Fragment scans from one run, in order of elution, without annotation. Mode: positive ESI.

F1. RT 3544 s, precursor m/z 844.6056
[785.6130, 999]  [721.5894, 134]  [661.6484, 53]  [801.8256, 53]

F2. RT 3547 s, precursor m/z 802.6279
[759.5212, 999]  [184.0708, 477]  [760.6632, 187]  [414.3886, 145]  [198.0565, 131]  [355.3234, 98]  [661.9615, 57]  [491.2481, 56]  [509.3968, 34]

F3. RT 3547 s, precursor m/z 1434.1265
[730.6149, 999]  [704.5759, 673]  [392.2748, 371]  [980.8708, 332]  [926.8857, 182]  [364.2457, 169]  [589.5743, 145]  [563.6266, 143]  [367.3124, 125]  [954.9313, 106]  [313.2732, 65]  [703.6057, 60]  [712.4835, 49]  [686.7001, 44]

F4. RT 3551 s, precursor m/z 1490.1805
[744.7323, 999]  [746.7269, 982]  [760.6681, 724]  [772.7233, 717]  [718.5714, 541]  [619.6971, 514]  [720.7260, 280]  [758.5735, 219]  [770.7263, 172]  [786.7488, 165]  [730.6454, 124]  [927.9479, 109]  [929.6412, 93]  [759.6162, 87]

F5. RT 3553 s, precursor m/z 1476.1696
[605.5208, 999]  [746.5837, 754]  [730.6133, 401]  [996.8956, 188]  [745.7031, 160]  [772.6829, 84]  [744.6558, 78]  [392.2491, 74]  [968.9863, 72]  [631.6742, 55]  [956.7222, 47]  [720.5675, 43]  [589.5056, 41]  [703.6337, 39]

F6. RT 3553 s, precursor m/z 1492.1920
[746.6110, 999]  [720.6183, 491]  [772.6125, 480]  [760.6393, 165]  [747.6174, 92]  [773.7069, 92]  [786.7761, 88]  [745.7876, 87]  [929.7349, 70]  [1433.1704, 68]  [718.6451, 66]  [734.7411, 66]  [719.8201, 65]  [955.7513, 52]

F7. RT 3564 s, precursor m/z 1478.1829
[184.0729, 999]  [1297.8232, 134]  [1297.3861, 126]  [1338.0251, 80]  [259.7874, 45]  [457.7386, 43]  [1245.7299, 42]  [407.9773, 42]  [775.0981, 42]  [97.9412, 41]  [400.0237, 41]  [223.7872, 41]  [212.9543, 39]  [344.1073, 39]

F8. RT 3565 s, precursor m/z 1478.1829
[706.5514, 999]  [772.6671, 853]  [732.6621, 629]  [746.6565, 485]  [748.6329, 413]  [606.6292, 404]  [760.6866, 398]  [774.7179, 276]  [773.4984, 264]  [718.6944, 242]  [747.6924, 211]  [955.9344, 188]  [1419.2850, 174]  [734.6329, 163]

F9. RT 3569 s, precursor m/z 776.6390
[184.0730, 999]  [185.0767, 234]  [186.0774, 128]

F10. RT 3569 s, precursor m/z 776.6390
[184.0048, 999]  [185.0127, 251]  [186.0010, 184]  [652.6665, 59]  [733.5822, 49]  [591.6157, 33]  [187.0198, 32]

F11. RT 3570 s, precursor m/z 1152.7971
[1134.9716, 999]  [778.5704, 830]  [884.3181, 617]  [779.8010, 441]  [995.7140, 390]  [738.1265, 340]  [872.2041, 319]  [1007.8907, 312]  [658.5276, 265]  [1030.7148, 228]  [933.6726, 218]  [439.3808, 217]  [1047.5667, 200]  [870.0618, 185]

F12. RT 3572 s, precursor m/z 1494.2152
[748.6681, 999]  [746.6612, 981]  [747.6741, 343]  [720.6663, 261]  [721.7135, 220]  [760.6821, 215]  [773.6804, 179]  [772.6595, 145]  [762.7418, 143]  [774.7306, 142]  [929.7397, 69]  [931.8417, 68]  [1435.2939, 65]  [722.6683, 53]

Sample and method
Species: Homo sapiens
MS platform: LTQ Orbitrap Velos
Preparation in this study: MPLEx chloroform/methanol extraction of cell monolayers; lipid (organic) phase analysed by LC-MS/MS on an LTQ Orbitrap Velos, positive mode, C18 (HSST3) column.
Treatment: mock infection
Extract: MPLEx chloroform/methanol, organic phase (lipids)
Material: cultured lung cells, lipid extract
Time: 36 h
Strain: Calu-3
Method: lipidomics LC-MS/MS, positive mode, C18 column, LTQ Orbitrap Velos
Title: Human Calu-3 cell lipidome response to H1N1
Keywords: omics, lipidomics, H7N9
MassIVE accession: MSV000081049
